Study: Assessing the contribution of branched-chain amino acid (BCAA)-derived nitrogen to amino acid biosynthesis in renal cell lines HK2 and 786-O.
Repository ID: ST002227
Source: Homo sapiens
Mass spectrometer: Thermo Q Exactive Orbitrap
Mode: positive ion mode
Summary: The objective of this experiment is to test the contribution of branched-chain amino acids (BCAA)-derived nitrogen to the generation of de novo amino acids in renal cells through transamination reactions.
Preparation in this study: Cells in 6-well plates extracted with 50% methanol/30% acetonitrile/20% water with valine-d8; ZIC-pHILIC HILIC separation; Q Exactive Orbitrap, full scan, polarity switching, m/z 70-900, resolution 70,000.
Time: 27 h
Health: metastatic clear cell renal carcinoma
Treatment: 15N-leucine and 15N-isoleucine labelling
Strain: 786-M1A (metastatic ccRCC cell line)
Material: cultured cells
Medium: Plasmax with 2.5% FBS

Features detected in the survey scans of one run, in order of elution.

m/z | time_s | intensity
155.046 | 436 | 3.1e5
118.071 | 436 | 1.7e5
144.065 | 436 | 1.5e5
222.169 | 439 | 3.2e5
380.336 | 439 | 2.7e5
139.017 | 440 | 3.9e5
162.159 | 440 | 2.7e5
163.106 | 440 | 2.2e5
512.414 | 440 | 2.2e5
162.058 | 442 | 8.4e5
537.164 | 442 | 2.0e5
128.107 | 445 | 2.5e5
111.117 | 447 | 9.6e5
116.074 | 447 | 1.8e5
452.393 | 448 | 2.1e5
125.090 | 448 | 1.9e5
84.063 | 448 | 1.6e5
237.195 | 448 | 1.5e5
354.201 | 448 | 1.3e5
444.067 | 448 | 1.3e5
118.075 | 448 | 8.6e4
160.133 | 449 | 2.9e5
139.050 | 449 | 1.6e5
283.164 | 449 | 1.5e5
170.096 | 449 | 1.3e5
442.070 | 449 | 8.2e4
468.388 | 451 | 2.3e5
400.243 | 451 | 1.9e5
207.159 | 451 | 1.7e5
108.081 | 451 | 1.6e5
163.053 | 451 | 1.5e5
160.097 | 451 | 1.4e5
180.101 | 451 | 1.2e5
215.164 | 451 | 1.2e5
151.111 | 451 | 1.1e5
162.093 | 452 | 9.3e5
88.075 | 452 | 7.2e5
162.057 | 452 | 5.4e5
162.127 | 452 | 4.6e5
270.957 | 452 | 2.4e5
292.035 | 452 | 1.1e5
132.065 | 452 | 1.1e5
250.118 | 452 | 1.1e5
198.185 | 453 | 2.3e5
89.071 | 453 | 1.8e5
165.113 | 453 | 1.3e5
439.381 | 453 | 1.2e5
112.050 | 453 | 1.1e5
462.145 | 453 | 1.0e5
144.102 | 454 | 7.7e5
204.086 | 454 | 2.8e5
354.284 | 454 | 2.1e5
155.118 | 454 | 1.5e5
139.050 | 454 | 1.5e5
104.107 | 454 | 1.2e5
614.482 | 454 | 1.1e5
114.055 | 454 | 9.4e4
98.060 | 454 | 8.5e4
280.165 | 456 | 2.4e5
306.254 | 456 | 1.1e5
221.138 | 456 | 1.0e5
127.111 | 456 | 8.2e4
125.071 | 457 | 2.8e5
298.096 | 458 | 2.4e5
165.113 | 458 | 1.8e5
408.367 | 459 | 2.0e5
236.112 | 461 | 1.8e5
432.067 | 461 | 1.7e5
283.164 | 461 | 1.4e5
212.084 | 461 | 1.2e5
147.022 | 461 | 9.0e4
600.466 | 461 | 8.4e4
158.117 | 461 | 8.4e4
342.201 | 462 | 3.6e5
123.055 | 462 | 3.0e5
262.123 | 462 | 1.3e5
300.201 | 462 | 1.1e5
220.070 | 462 | 1.0e5
104.067 | 462 | 9.7e4
276.066 | 463 | 2.9e5
212.104 | 463 | 1.3e5
250.987 | 463 | 1.3e5
364.341 | 463 | 1.3e5
172.133 | 463 | 1.2e5
207.072 | 463 | 1.2e5
247.226 | 463 | 1.1e5
112.070 | 463 | 9.9e4
115.075 | 463 | 9.1e4
483.407 | 463 | 8.6e4
430.070 | 464 | 1.9e5
145.097 | 464 | 1.9e5
344.227 | 464 | 8.5e4
247.078 | 466 | 6.4e5
496.419 | 466 | 1.5e5
212.105 | 466 | 1.5e5
390.284 | 466 | 1.1e5
309.041 | 466 | 9.3e4
104.074 | 466 | 9.3e4
212.127 | 467 | 1.2e5
540.445 | 467 | 1.0e5
98.984 | 468 | 6.7e5
257.149 | 468 | 1.7e5
128.070 | 468 | 1.7e5
148.034 | 468 | 1.1e5
246.094 | 470 | 2.1e5
188.035 | 470 | 1.4e5
247.166 | 470 | 1.2e5
149.026 | 470 | 8.4e4
204.123 | 472 | 1.0e5
166.053 | 473 | 9.3e5
80.049 | 473 | 9.6e4
419.314 | 473 | 9.3e4
538.162 | 475 | 1.2e5
102.127 | 477 | 4.9e5
166.097 | 477 | 2.4e5
350.325 | 477 | 2.3e5
343.233 | 477 | 1.6e5
172.120 | 477 | 1.6e5
198.112 | 477 | 1.2e5
183.101 | 477 | 9.4e4
136.075 | 478 | 9.4e5
277.088 | 478 | 8.9e5
98.984 | 478 | 7.0e5
156.138 | 478 | 3.8e5
140.010 | 478 | 3.6e5
148.096 | 478 | 2.2e5
336.310 | 478 | 1.2e5
189.073 | 478 | 1.1e5
556.440 | 478 | 1.1e5
248.060 | 478 | 9.3e4
272.133 | 478 | 8.6e4
183.078 | 480 | 9.7e5
199.082 | 480 | 8.1e4
269.039 | 481 | 2.1e5
333.188 | 481 | 8.4e4
225.134 | 482 | 9.6e4
146.165 | 484 | 8.6e5
239.148 | 484 | 1.8e5
264.159 | 484 | 1.3e5
278.092 | 484 | 1.1e5
156.102 | 484 | 1.0e5
162.105 | 485 | 2.2e5
291.021 | 485 | 1.5e5
247.128 | 485 | 8.7e4
197.089 | 487 | 1.9e5
162.106 | 487 | 1.7e5
212.105 | 489 | 1.5e5
130.086 | 491 | 2.5e5
212.103 | 491 | 1.2e5
87.044 | 493 | 1.5e5
162.092 | 493 | 8.9e4
332.185 | 495 | 3.9e5
191.127 | 496 | 9.3e4
190.049 | 498 | 1.5e5
228.268 | 498 | 1.1e5
212.062 | 498 | 8.4e4
117.066 | 499 | 1.4e5
162.133 | 499 | 1.3e5
241.154 | 500 | 9.7e5
88.075 | 500 | 6.8e5
344.090 | 500 | 2.1e5
348.989 | 500 | 1.2e5
129.102 | 500 | 8.4e4
142.122 | 502 | 2.3e5
179.127 | 502 | 8.9e4
413.265 | 504 | 9.5e4
405.198 | 505 | 2.7e5
151.032 | 505 | 1.6e5
240.107 | 505 | 1.5e5
98.984 | 507 | 6.8e5
309.203 | 507 | 3.2e5
335.157 | 507 | 2.1e5
142.117 | 507 | 1.2e5
350.986 | 507 | 1.1e5
180.086 | 507 | 9.0e4
234.133 | 508 | 2.3e5
223.096 | 508 | 1.5e5
316.187 | 508 | 1.2e5
338.266 | 508 | 9.8e4
168.946 | 509 | 1.6e5
262.143 | 509 | 1.6e5
144.927 | 509 | 1.2e5
252.996 | 510 | 5.6e5
263.073 | 510 | 5.0e5
88.050 | 510 | 8.7e4
234.917 | 512 | 3.0e5
215.125 | 512 | 1.1e5
206.146 | 512 | 9.3e4
237.911 | 513 | 2.2e5
274.910 | 513 | 1.5e5
254.994 | 513 | 1.2e5
237.169 | 514 | 9.6e4
202.921 | 515 | 1.1e5
187.999 | 515 | 1.1e5
199.180 | 515 | 8.8e4
98.984 | 518 | 6.7e5
611.183 | 518 | 1.1e5
144.988 | 518 | 8.3e4
244.079 | 519 | 1.9e5
203.052 | 522 | 5.9e5
